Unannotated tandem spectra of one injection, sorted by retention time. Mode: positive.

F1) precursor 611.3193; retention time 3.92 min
strong (>30%): 611.323
medium (5-30%): 89.058 133.084 177.112 608.308 608.818
weak (<5%): 243.121 265.165 305.155 327.193 375.198 609.310

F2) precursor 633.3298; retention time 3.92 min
strong (>30%): 633.337
medium (5-30%): 630.326 630.825
weak (<5%): 217.101 256.089 364.910 437.236 631.829

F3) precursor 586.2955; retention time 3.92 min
strong (>30%): 133.082 586.300
medium (5-30%): 89.058 155.066 199.096 283.172 305.154 393.201 437.233

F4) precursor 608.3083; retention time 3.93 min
strong (>30%): 608.316
medium (5-30%): 89.059 111.042 113.060 173.076 175.094 261.132 497.933

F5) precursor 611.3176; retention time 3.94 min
strong (>30%): 611.325
medium (5-30%): 608.317 608.824 609.313
weak (<5%): 89.059 133.085 217.102 243.116 283.172 463.250 478.825 521.264 589.796 600.341

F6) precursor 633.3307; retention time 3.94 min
strong (>30%): 633.338
medium (5-30%): 133.081 177.107 630.328 630.832
weak (<5%): 221.137 587.335

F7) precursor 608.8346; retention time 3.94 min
strong (>30%): 89.060 133.083
medium (5-30%): 134.088 155.068 177.109 217.105 245.074 261.126 287.146 331.179 349.190 393.204 419.221 481.268

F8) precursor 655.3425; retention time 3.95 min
strong (>30%): 655.351
medium (5-30%): 652.343 652.844
weak (<5%): 263.136 538.318 589.306 589.825 653.335 653.840

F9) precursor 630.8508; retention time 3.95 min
strong (>30%): 89.061 133.086 177.109 287.141 398.239 628.398
medium (5-30%): 151.094 228.188 245.133 430.426 481.289 557.525 606.286

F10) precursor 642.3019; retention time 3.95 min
strong (>30%): 133.085 349.191 611.323 611.829 619.303 619.813
medium (5-30%): 437.233 481.260

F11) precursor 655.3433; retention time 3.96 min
strong (>30%): 655.352
medium (5-30%): 652.341 653.343
weak (<5%): 129.050 133.086 175.099 177.111 305.160 312.992 437.226 565.439 652.835 653.841

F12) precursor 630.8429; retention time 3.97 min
strong (>30%): 89.059 133.083 177.109 331.170 419.226 437.230 622.349
medium (5-30%): 263.135 283.168 287.146 349.178 481.251 503.259 622.854

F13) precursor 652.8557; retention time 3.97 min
strong (>30%): 89.058 133.085 375.200
medium (5-30%): 221.135 229.145 331.176 349.175 426.754

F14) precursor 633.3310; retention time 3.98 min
strong (>30%): 633.337
medium (5-30%): 630.329 630.832 631.335
weak (<5%): 89.057 111.042 133.084 155.069 177.112 243.123 287.146 331.186 393.211 437.230

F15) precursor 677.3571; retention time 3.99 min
strong (>30%): 677.362
medium (5-30%): 133.084 175.098 349.185 674.361 674.873 675.368
weak (<5%): 482.180 543.133

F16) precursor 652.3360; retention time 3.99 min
strong (>30%): 133.083 652.339
medium (5-30%): 89.058 131.070 177.112 246.032 265.134 283.172 622.031 644.366

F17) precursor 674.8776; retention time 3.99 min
strong (>30%): 133.085 177.108 217.106

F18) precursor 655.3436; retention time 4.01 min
strong (>30%): 655.352
medium (5-30%): 652.339 652.845 653.341
weak (<5%): 70.064 89.059 133.085 173.077 177.112 239.151 305.151 393.201 644.356 653.841

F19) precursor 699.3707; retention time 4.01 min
strong (>30%): 699.378
medium (5-30%): 177.107 644.018 696.368 696.873
weak (<5%): 481.264 492.881 655.874

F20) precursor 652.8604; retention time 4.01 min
strong (>30%): 89.058 95.047 133.084 243.121 331.173 349.202 437.232
medium (5-30%): 177.112 279.143 557.575 644.891

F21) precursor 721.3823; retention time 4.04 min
strong (>30%): 721.389
medium (5-30%): 133.085 655.357 674.328 688.846 718.389 718.915 719.378 719.873
weak (<5%): 415.438

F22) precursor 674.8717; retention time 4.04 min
strong (>30%): 89.060 133.084 177.112 481.265 482.262
medium (5-30%): 87.042 221.140 287.140 525.292 561.065 571.868

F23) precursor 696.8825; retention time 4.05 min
strong (>30%): 89.058 133.082 177.113
medium (5-30%): 688.420 688.892

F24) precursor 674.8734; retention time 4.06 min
strong (>30%): 89.059 133.083 177.109
medium (5-30%): 175.095 199.098 221.136 595.035 655.369

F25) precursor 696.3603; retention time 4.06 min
strong (>30%): 696.366
medium (5-30%): 89.059 133.084 287.144 622.037 646.548 688.393

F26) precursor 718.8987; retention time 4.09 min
strong (>30%): 89.058 133.084 274.209 283.173 568.767

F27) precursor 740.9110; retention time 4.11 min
strong (>30%): 133.083 134.086 177.109 274.136 644.017 669.338
medium (5-30%): 287.146 675.675

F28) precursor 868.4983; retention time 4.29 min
strong (>30%): 868.509
weak (<5%): 303.165 704.730

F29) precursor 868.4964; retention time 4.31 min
strong (>30%): 868.507

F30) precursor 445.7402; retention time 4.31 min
strong (>30%): 398.345

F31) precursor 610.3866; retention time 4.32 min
strong (>30%): 592.386 593.386
medium (5-30%): 430.332 431.334 594.396
weak (<5%): 359.158 429.328 429.369 466.228

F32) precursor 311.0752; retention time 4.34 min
strong (>30%): 92.048 108.042 156.075
medium (5-30%): 65.039 80.049 125.057 127.048 141.051 154.059 155.065 156.009 157.077 173.057 245.100

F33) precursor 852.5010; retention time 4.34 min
strong (>30%): 852.513
weak (<5%): 115.033

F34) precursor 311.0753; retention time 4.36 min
strong (>30%): 92.048 108.042 156.074
medium (5-30%): 93.053 125.056 127.048 141.052 154.059 155.066 156.009 157.076 173.055 245.100
weak (<5%): 218.021

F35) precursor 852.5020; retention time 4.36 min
strong (>30%): 852.512
weak (<5%): 608.020 645.321

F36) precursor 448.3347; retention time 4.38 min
strong (>30%): 430.329 431.334
medium (5-30%): 95.086 100.076 128.067 161.131 255.207 428.311
weak (<5%): 139.005 274.224

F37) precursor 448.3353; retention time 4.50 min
strong (>30%): 128.069 430.331 431.333
medium (5-30%): 161.131 255.210
weak (<5%): 129.071 147.114 274.222 368.859

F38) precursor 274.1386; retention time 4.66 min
strong (>30%): 115.052 123.042 133.063 143.047 161.057 189.053
medium (5-30%): 105.068 112.073 119.046 144.052 147.043 151.097 162.061 171.041

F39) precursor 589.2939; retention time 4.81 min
strong (>30%): 464.215 465.222 466.232
medium (5-30%): 333.177 348.207 392.199 405.205 406.212 421.233 447.219 462.204 463.208 467.240 589.302

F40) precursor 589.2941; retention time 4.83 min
strong (>30%): 464.216 465.223 466.231
medium (5-30%): 299.137 333.185 346.186 348.203 349.210 392.195 406.210 421.240 447.218 467.234 589.303

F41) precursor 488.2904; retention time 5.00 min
strong (>30%): 488.296
medium (5-30%): 413.274 470.281
weak (<5%): 394.960

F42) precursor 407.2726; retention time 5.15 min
strong (>30%): 119.083 171.116 197.130 213.162 243.135 307.240 335.234 353.246
medium (5-30%): 105.068 147.116 183.115 185.130 199.146 225.161

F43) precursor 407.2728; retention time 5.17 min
strong (>30%): 159.113 197.130 213.161 243.136 307.239 353.245
medium (5-30%): 105.069 107.084 145.099 157.099 171.112 200.150 225.162 335.232

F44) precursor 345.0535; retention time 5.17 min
strong (>30%): 273.036 330.034
medium (5-30%): 137.021 181.015 200.042 228.043 232.033 244.041 256.039 301.036 302.038 303.040 329.028 331.035

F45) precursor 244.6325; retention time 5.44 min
strong (>30%): 97.965 107.083 197.104 206.111 215.116 224.122
medium (5-30%): 81.068 93.069 95.084 105.068 147.114 169.068 170.075 233.128

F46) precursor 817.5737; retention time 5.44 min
strong (>30%): 355.261 373.272
medium (5-30%): 356.264 374.275
weak (<5%): 337.249 357.266 375.280 391.281 817.584

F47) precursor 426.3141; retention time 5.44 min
strong (>30%): 355.260
medium (5-30%): 119.085 145.099 147.115 159.115 199.146 213.161 227.177 245.151 247.166 356.264 393.208 411.220 412.221

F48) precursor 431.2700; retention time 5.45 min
strong (>30%): 431.275
medium (5-30%): 355.260 356.263 393.211 411.221 412.222 429.229
weak (<5%): 107.084 133.098 159.114 173.130 199.146 213.161 394.208

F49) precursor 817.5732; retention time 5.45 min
strong (>30%): 355.261 373.272
medium (5-30%): 356.265 374.275
weak (<5%): 337.251 357.266 375.278 391.283 817.581

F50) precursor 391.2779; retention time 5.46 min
strong (>30%): 213.162 355.261
medium (5-30%): 95.084 105.068 107.083 119.084 133.097 145.100 147.114 159.114 171.115 185.129 199.145 356.266

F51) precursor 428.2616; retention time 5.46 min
strong (>30%): 355.262
medium (5-30%): 245.152 356.264 373.271
weak (<5%): 159.115 161.130 213.160 259.171 337.251 357.263 374.279 411.218

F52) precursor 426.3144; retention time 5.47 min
strong (>30%): 355.260
medium (5-30%): 105.068 145.098 147.116 173.131 199.143 227.177 245.149 337.255 356.265 357.264 373.268 393.208 411.217

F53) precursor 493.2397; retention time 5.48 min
strong (>30%): 447.240 465.251 466.253
medium (5-30%): 355.260 411.224 417.239 429.225 431.275 435.243 448.247 467.266 471.261 483.259 491.289

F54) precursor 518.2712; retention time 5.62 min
strong (>30%): 395.224 413.235 431.245 449.255 467.267 468.270
medium (5-30%): 396.226 414.236 432.249 450.259 469.274 485.275
weak (<5%): 415.248 433.248

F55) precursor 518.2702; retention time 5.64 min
strong (>30%): 395.228 413.235 431.246 449.255 467.268
medium (5-30%): 396.229 414.235 432.250 433.257 450.255 468.270
weak (<5%): 435.245 451.272 469.273

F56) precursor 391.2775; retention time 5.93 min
strong (>30%): 145.099 147.114 199.146 215.177 227.177 309.255 355.261
medium (5-30%): 105.067 133.099 149.129 159.115 201.162 213.160 337.250

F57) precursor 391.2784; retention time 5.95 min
strong (>30%): 145.099 199.144 201.160 215.176 309.255 355.260
medium (5-30%): 107.084 119.085 149.131 159.115 161.130 227.176 310.262 337.249

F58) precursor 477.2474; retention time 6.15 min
strong (>30%): 431.246 449.256
medium (5-30%): 395.225 413.236 414.243 432.250 450.261 467.266
weak (<5%): 357.276 396.229 433.251 451.257 468.266

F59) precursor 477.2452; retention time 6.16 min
strong (>30%): 431.245 449.256 450.260
medium (5-30%): 395.226 396.229 413.235 414.240 432.249 467.265 468.267
weak (<5%): 357.277 433.258 451.261

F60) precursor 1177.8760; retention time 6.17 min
strong (>30%): 357.277 375.287
medium (5-30%): 358.281 376.290 393.298 749.571 785.593 786.598
weak (<5%): 339.265 359.282 750.576 767.583 787.601

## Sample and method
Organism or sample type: Homo sapiens
Acquired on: maXis
Material: feces
Clinical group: Crohn's disease
Study: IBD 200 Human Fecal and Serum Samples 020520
